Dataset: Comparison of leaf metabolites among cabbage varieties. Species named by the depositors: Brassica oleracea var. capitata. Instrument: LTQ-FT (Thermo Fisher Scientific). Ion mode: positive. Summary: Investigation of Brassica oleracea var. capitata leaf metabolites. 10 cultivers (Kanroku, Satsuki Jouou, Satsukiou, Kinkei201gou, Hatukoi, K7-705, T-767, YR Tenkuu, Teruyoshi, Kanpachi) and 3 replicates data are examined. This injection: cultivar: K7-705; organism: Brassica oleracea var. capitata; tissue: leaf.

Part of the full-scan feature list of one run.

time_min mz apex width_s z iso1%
0.26 309.004 1.6e5 7 - -
0.26 540.612 1.5e5 9 3 76
0.26 265.954 1.0e5 7 - -
0.26 810.339 7.3e4 9 2 76
0.28 309.997 9.2e5 17 1 2
0.28 610.284 7.3e5 17 - -
0.28 376.038 1.7e5 12 1 13
0.28 311.001 1.6e5 12 - -
0.28 810.437 1.1e5 12 2 86
0.28 308.004 8.9e4 15 - -
0.31 267.951 8.0e4 10 - -
0.36 309.004 1.1e5 12 - -
0.52 810.416 7.4e5 8 2 86
0.52 610.284 5.5e5 10 1 24
0.52 311.995 2.1e5 10 1 16
0.52 309.004 1.1e5 10 - -
0.52 311.001 1.0e5 7 - -
0.52 265.954 9.1e4 10 - -
0.52 609.302 7.9e4 10 1 32
0.52 267.951 7.3e4 11 - -
0.55 609.257 2.5e5 10 1 27
0.55 810.373 1.6e5 10 2 79
0.55 609.269 1.5e5 11 - -
0.55 810.398 1.4e5 10 2 89
0.55 307.998 1.4e5 10 - -
0.55 376.038 1.2e5 11 - -
0.55 309.995 1.1e5 10 - -
0.55 307.994 9.7e4 10 1 12
0.55 818.413 8.9e4 10 2 65
0.55 540.612 8.4e4 7 3 76
0.55 1103.703 8.2e4 10 - -
0.80 308.000 1.1e6 5 - -
0.80 235.180 4.0e5 9 1 20
0.80 311.001 1.6e5 6 - -
0.80 378.035 1.2e5 6 1 19
0.80 1360.763 6.3e4 8 - -
0.82 610.284 7.0e5 14 - -
0.82 811.420 5.1e5 12 1 9
0.82 311.995 2.7e5 12 1 18
0.82 810.374 1.9e5 12 2 78
0.82 376.038 1.9e5 33 - -
0.82 810.399 1.8e5 12 2 91
0.82 818.414 1.4e5 12 1 39
0.82 540.612 1.3e5 11 3 80
0.82 267.951 1.0e5 12 - -
0.82 810.340 5.9e4 6 2 75
0.94 235.181 1.7e5 8 - -
1.09 235.180 4.5e5 9 1 8
1.09 307.998 2.3e5 8 1 11
1.09 540.612 1.6e5 8 3 69
1.09 378.035 1.5e5 16 - -
1.09 307.994 1.5e5 8 1 17
1.09 235.179 1.2e5 8 - -
1.09 811.401 9.6e4 8 - -
1.09 235.176 6.2e4 25 - -
1.29 311.994 3.3e5 15 1 20
1.32 609.282 5.0e6 10 - -
1.32 810.418 2.1e6 10 2 85
1.32 308.001 2.0e6 10 1 13
1.32 1101.701 7.1e5 10 1 67
1.32 609.272 6.8e5 9 - -
1.32 235.181 6.6e5 7 1 18
1.32 810.400 3.2e5 10 2 77
1.32 611.290 2.7e5 10 1 18
1.32 540.613 2.6e5 10 3 70
1.32 267.951 1.8e5 12 - -
1.32 818.416 1.8e5 12 2 81
1.32 265.954 1.8e5 10 - -
1.32 625.278 1.5e5 10 1 37
1.32 235.179 9.6e4 11 1 19
1.32 380.032 7.0e4 7 - -
1.32 641.273 6.9e4 10 1 32
1.34 376.039 2.9e5 9 1 15
1.34 311.001 2.0e5 12 1 4
1.34 540.946 1.8e5 14 - -
1.34 1217.559 9.6e4 14 1 74
1.34 1118.725 8.6e4 14 1 74
1.34 607.267 7.5e4 12 1 42
1.34 1114.556 5.8e4 10 2 134
1.34 1360.762 5.6e4 12 2 206
1.39 810.456 6.5e4 12 2 89
1.55 378.036 1.2e5 8 - -
1.55 540.613 7.8e4 8 - -
1.55 236.184 6.2e4 8 - -
1.93 810.417 7.3e5 8 2 90
1.93 1102.703 1.8e5 8 1 35
1.93 810.375 1.2e5 7 2 91
1.93 376.038 1.1e5 7 1 18
1.93 810.399 1.0e5 7 2 109
1.93 307.998 1.0e5 8 - -
1.93 311.001 1.0e5 8 - -
1.93 818.415 8.7e4 7 2 77
1.93 265.954 8.2e4 8 - -
1.93 307.994 6.8e4 8 - -
1.93 540.613 6.1e4 5 3 81
1.93 236.184 6.0e4 10 - -
1.93 625.277 5.9e4 8 1 31
1.96 609.281 1.9e6 8 1 28
1.96 308.001 7.8e5 8 1 14
1.96 378.036 1.3e5 13 1 13
2.09 308.001 2.5e5 11 - -
2.23 810.416 8.4e5 8 2 89
2.23 308.001 7.9e5 8 1 1
2.23 235.180 3.1e5 11 - -
2.23 311.995 1.9e5 8 1 20
2.23 810.399 1.3e5 8 2 91
2.23 378.035 1.1e5 9 1 14
2.23 810.876 1.0e5 8 1 14
2.23 267.951 7.7e4 8 - -
2.23 818.414 7.7e4 9 2 92
2.23 540.612 7.5e4 8 3 70
2.23 625.276 6.7e4 9 - -
2.45 235.180 1.8e5 11 1 20
2.45 376.038 6.9e4 23 1 16
2.61 235.180 1.7e5 23 1 16
2.61 311.995 7.2e4 49 - -
3.00 235.180 1.2e5 7 - -
3.29 235.180 1.5e5 17 1 2
3.45 311.995 8.4e4 18 - -
3.45 376.038 6.6e4 9 - -
3.45 309.004 5.5e4 33 - -
3.84 311.995 7.7e4 17 1 21
3.87 376.038 6.1e4 13 - -
3.87 378.035 5.8e4 17 - -
4.01 810.400 7.0e4 21 2 83
4.01 307.998 5.9e4 26 - -
4.06 810.417 5.3e5 13 2 85
4.06 311.995 1.0e5 11 1 22
4.06 810.375 6.9e4 21 2 83
4.06 309.004 5.9e4 9 - -
4.08 376.038 9.7e4 26 1 16
4.08 265.954 6.0e4 13 - -
4.11 609.270 1.3e5 11 - -
4.11 311.001 8.3e4 13 1 5
4.11 309.005 7.9e4 11 - -
4.11 308.004 6.4e4 11 - -
4.22 308.000 3.3e5 13 - -
4.22 235.180 1.9e5 22 1 4
4.42 235.180 1.3e5 12 1 18
4.48 308.000 2.0e5 16 - -
4.79 308.001 2.9e5 83 1 1
4.85 235.180 1.7e5 11 - -
4.85 311.995 7.4e4 51 - -
5.14 235.180 1.3e5 16 1 2
5.28 235.180 1.2e5 7 - -
5.45 235.180 1.2e5 8 - -
5.72 235.180 1.2e5 16 - -
5.95 235.180 1.4e5 18 1 2
5.95 311.995 6.0e4 9 - -
6.15 609.283 1.9e6 8 - -
6.15 810.422 4.9e5 7 2 88
6.15 378.035 4.9e5 32 1 14
6.15 376.041 3.7e5 11 - -
6.15 609.273 3.0e5 13 - -
6.15 810.906 6.9e4 8 - -
6.21 381.079 1.3e5 5 - -
6.21 378.034 1.2e5 13 - -
6.36 494.153 2.2e5 26 1 20
6.39 276.119 2.4e5 7 - -
6.39 618.235 1.9e5 7 - -
6.39 490.176 1.4e5 7 - -
6.39 703.269 8.9e4 16 - -
6.39 1065.311 5.5e4 12 - -
6.41 458.186 3.5e5 9 1 28
6.44 685.239 1.3e5 10 1 26
6.44 522.202 1.1e5 14 - -
6.44 503.208 1.1e5 9 - -
6.44 343.123 1.0e5 10 - -
6.44 684.255 6.2e4 10 - -
6.44 505.176 5.9e4 9 - -
6.44 649.218 5.8e4 6 - -
6.51 702.266 3.5e5 18 - -
6.51 264.071 2.9e5 14 1 12
6.51 381.080 2.5e5 11 - -
6.51 1044.382 1.5e5 14 1 44
6.51 723.195 1.4e5 21 1 27
6.51 606.187 6.3e4 10 - -
6.51 1386.495 5.9e4 12 1 66
6.54 360.150 6.9e5 21 1 15
6.54 504.192 2.2e5 6 1 19
6.54 360.146 9.9e4 21 - -
6.54 360.141 8.7e4 21 - -
6.54 264.069 5.7e4 12 - -
6.56 381.079 2.8e5 24 - -
6.56 335.064 1.9e5 6 - -
6.56 677.180 1.8e5 6 1 21
6.56 623.214 5.8e4 8 - -
6.64 377.041 6.1e4 25 - -
6.74 242.087 2.0e5 15 - -
6.74 263.016 1.5e5 15 - -
6.82 377.041 5.9e4 18 - -
6.87 607.208 6.2e4 9 - -
6.90 159.113 4.7e5 6 - -
6.90 613.158 2.5e5 9 - -
6.90 342.139 2.4e5 8 - -
6.90 307.083 1.7e5 8 - -
6.90 159.112 1.2e5 8 - -
6.90 159.111 1.0e5 6 - -
6.90 460.202 7.4e4 8 - -
6.90 267.137 6.9e4 6 - -
6.97 376.029 5.5e4 326 - -
7.51 380.032 9.7e4 504 1 17
7.54 377.041 5.6e4 223 - -
7.60 1119.724 5.6e4 192 - -
7.65 235.180 1.6e5 56 - -
7.65 266.232 5.7e4 57 - -
7.68 210.061 9.4e4 22 - -
7.74 409.019 7.1e4 34 - -
7.87 210.061 9.2e4 24 - -
8.17 210.061 6.0e4 26 - -
9.11 235.180 1.5e5 25 - -
9.29 235.180 1.3e5 79 - -
10.21 210.061 2.1e5 16 1 5
10.23 409.019 1.4e5 13 1 9
10.23 402.087 9.7e4 11 1 13
10.26 437.972 6.1e4 18 - -
11.24 307.083 8.8e4 13 - -
11.72 263.142 8.6e4 18 - -
12.11 173.128 3.0e5 11 1 12
12.11 173.126 6.9e4 11 - -
12.11 1232.790 6.5e4 11 1 62
12.11 173.127 5.6e4 11 - -
12.14 263.140 2.0e5 11 1 7
12.14 263.138 1.4e5 11 1 10
12.16 263.142 8.1e5 11 1 12
12.21 313.121 1.5e5 7 - -
12.24 263.088 7.8e4 9 - -
12.28 235.180 1.7e5 70 1 21
12.54 173.128 1.9e5 11 1 13
12.83 323.069 3.7e5 7 2 24
12.83 645.131 1.7e5 7 1 23
12.83 323.066 7.8e4 7 - -
12.83 323.062 5.8e4 7 - -
13.00 235.180 1.5e5 19 - -
13.00 781.261 1.3e5 9 1 32
13.00 798.287 1.2e5 9 1 36
13.74 325.139 2.3e5 8 - -
14.08 235.180 1.7e5 65 1 23
14.08 1119.724 6.6e4 117 1 36
14.42 163.090 1.9e5 15 - -
14.44 191.121 8.3e4 9 - -
14.55 291.119 4.9e5 8 1 15
14.55 163.090 2.2e5 9 - -
14.55 146.063 2.1e5 8 - -
14.55 308.146 1.6e5 13 1 20
14.55 291.117 1.4e5 12 1 20
14.55 191.121 1.0e5 18 - -
14.55 291.114 1.0e5 12 - -
14.57 146.062 6.0e4 13 - -
14.60 754.336 9.3e4 19 1 42
14.62 146.063 2.1e5 15 - -
14.62 163.090 1.7e5 13 - -
14.62 521.093 7.0e4 12 - -
14.62 166.086 5.9e4 4 - -
14.64 311.142 1.2e6 8 1 17
14.64 311.140 2.8e5 8 - -
14.64 311.136 1.9e5 7 1 16
14.64 380.236 7.0e4 21 1 25
14.66 380.032 9.9e4 7 - -
14.69 207.113 1.8e5 7 - -
14.69 166.086 1.3e5 9 - -
14.71 166.086 1.3e5 8 - -
14.75 339.055 2.2e5 7 2 23
14.75 677.103 7.4e4 11 - -
14.93 235.180 1.8e5 52 1 28
15.10 442.207 1.5e5 9 1 28
15.13 235.180 2.0e5 36 - -
15.24 354.078 1.5e5 10 1 11
15.27 380.032 9.6e4 44 - -
15.51 302.196 8.6e4 10 - -
15.58 789.208 1.0e5 10 1 39
15.70 485.118 5.7e4 13 - -
15.91 935.266 6.6e4 9 - -
16.08 773.213 1.4e5 9 1 39
16.24 235.180 2.3e5 41 1 21
16.51 448.193 7.1e4 8 - -
16.58 355.099 1.6e5 12 1 17
16.58 726.224 1.1e5 10 1 30
16.61 355.102 9.7e5 12 1 20
16.64 380.032 1.2e5 121 - -
16.64 379.038 5.6e4 145 - -
16.74 235.180 2.4e5 17 - -
17.10 205.097 1.8e5 8 1 10
17.10 246.123 7.4e4 8 - -
17.28 935.245 5.8e4 9 - -
17.50 235.180 2.5e5 43 1 22
17.56 566.207 1.5e5 11 1 27
17.63 702.296 8.3e4 11 - -
17.71 399.165 6.5e4 9 - -
17.71 434.202 5.7e4 9 - -
18.03 236.184 6.3e4 33 - -
18.21 386.051 4.9e5 9 1 16
18.21 386.047 7.7e4 9 1 13
18.21 386.041 6.2e4 9 1 17
18.30 339.107 1.4e5 10 1 14
18.50 355.102 2.3e5 14 - -
18.50 318.156 8.7e4 7 1 25
18.50 372.128 5.5e4 10 - -
18.61 700.281 9.8e4 9 1 37
18.67 399.122 1.6e5 11 1 19
18.67 496.105 1.6e5 11 1 20
18.70 235.181 2.7e5 9 1 24
18.96 387.128 6.3e4 11 - -
19.07 633.202 2.6e5 10 1 27
19.07 874.298 1.1e5 10 1 40
19.17 663.213 1.5e5 9 - -
19.17 904.308 7.2e4 9 - -
19.32 378.035 4.3e5 294 - -
19.32 404.155 4.0e5 11 1 20
19.36 790.276 2.0e5 11 1 33
19.36 225.076 1.3e5 9 - -
19.36 556.105 6.7e4 9 - -
19.36 310.164 5.7e4 9 - -
19.47 387.201 3.4e5 9 1 19
19.47 387.197 5.5e4 9 - -
19.57 236.184 6.8e4 25 - -
19.78 322.092 1.6e5 12 1 12
19.81 339.118 6.4e4 16 - -
20.23 236.184 7.0e4 46 - -
20.48 251.085 6.1e4 7 - -
20.56 236.184 7.4e4 22 - -
20.69 235.180 3.1e5 188 - -
20.77 418.023 4.2e5 8 1 12
20.77 418.018 6.2e4 8 - -
20.77 418.011 5.9e4 8 - -
20.80 377.041 8.5e4 375 - -
21.01 437.149 1.9e5 9 - -
21.04 235.180 3.1e5 11 1 23
21.07 839.261 1.5e5 8 1 31
21.07 1080.356 8.7e4 8 - -
21.11 869.271 8.2e4 9 - -
21.36 235.180 3.1e5 15 - -
21.61 266.232 6.2e4 104 - -
21.69 235.180 3.1e5 17 - -
21.85 236.184 7.2e4 38 - -
22.31 235.180 3.3e5 54 1 22
22.39 470.108 7.1e4 15 - -
22.39 235.176 5.6e4 54 - -
22.52 469.353 6.9e4 217 - -
22.57 236.184 7.3e4 13 - -
22.72 496.131 4.0e5 10 1 23
22.72 469.121 8.3e4 8 - -
22.83 235.180 3.2e5 19 - -
22.86 380.032 1.5e5 361 1 19
22.86 377.041 9.1e4 203 - -
22.86 449.995 8.0e4 7 - -
22.91 323.123 8.5e5 13 1 20
22.94 306.097 8.6e5 14 1 2
22.94 628.213 6.6e5 8 1 30
22.94 611.187 3.0e5 13 1 47
22.94 323.121 1.8e5 13 - -
22.94 914.371 1.6e5 14 1 46
22.94 306.094 1.5e5 14 1 20
22.94 307.100 1.4e5 13 - -
22.94 323.117 1.3e5 13 1 13
22.94 306.091 1.1e5 14 - -
23.06 320.113 9.5e4 17 1 19
23.06 236.184 7.1e4 26 - -
23.27 524.126 7.8e4 10 - -
23.27 236.184 7.7e4 38 - -
23.30 353.133 2.3e5 8 1 26
23.30 531.152 1.9e5 9 1 22
23.30 1285.402 6.6e4 6 1 53
23.32 531.170 1.8e6 11 1 24
23.32 772.266 6.0e5 9 1 33
23.32 1061.334 1.0e5 9 1 44
23.32 772.227 8.9e4 9 1 42
23.32 772.250 7.5e4 9 1 43
23.32 266.232 5.8e4 31 - -
23.35 1107.367 9.3e4 10 1 55
23.38 336.108 6.4e5 10 1 16
23.38 353.134 5.4e5 10 1 17
23.38 688.234 2.1e5 8 1 42
23.38 671.208 1.1e5 8 1 33
23.38 336.105 8.7e4 13 1 17
23.38 336.100 8.0e4 10 - -
23.38 713.136 5.9e4 14 1 43
23.40 944.382 1.1e5 13 1 50
23.40 353.126 6.5e4 13 1 22
23.40 336.111 5.5e4 10 - -
23.46 526.142 1.1e5 8 - -
23.54 378.035 4.9e5 348 - -
23.64 501.160 2.4e5 11 1 22
23.64 742.255 1.6e5 11 1 35
23.64 266.232 5.9e4 48 - -
23.67 385.160 5.5e4 19 1 20
23.88 235.180 3.4e5 54 - -
23.92 524.126 1.5e5 11 1 16
23.96 405.060 1.5e5 11 1 19
23.96 422.087 8.0e4 9 - -
24.00 236.184 6.7e4 20 - -
24.07 772.266 8.1e4 11 1 36
24.10 531.170 8.4e4 11 1 26
24.10 469.353 5.7e4 13 - -
24.14 235.180 3.4e5 17 - -
24.25 457.206 9.9e4 8 - -
24.25 469.353 5.5e4 8 - -
24.28 236.184 8.0e4 71 - -
24.49 236.184 6.5e4 11 - -
24.52 501.093 1.6e5 7 1 15
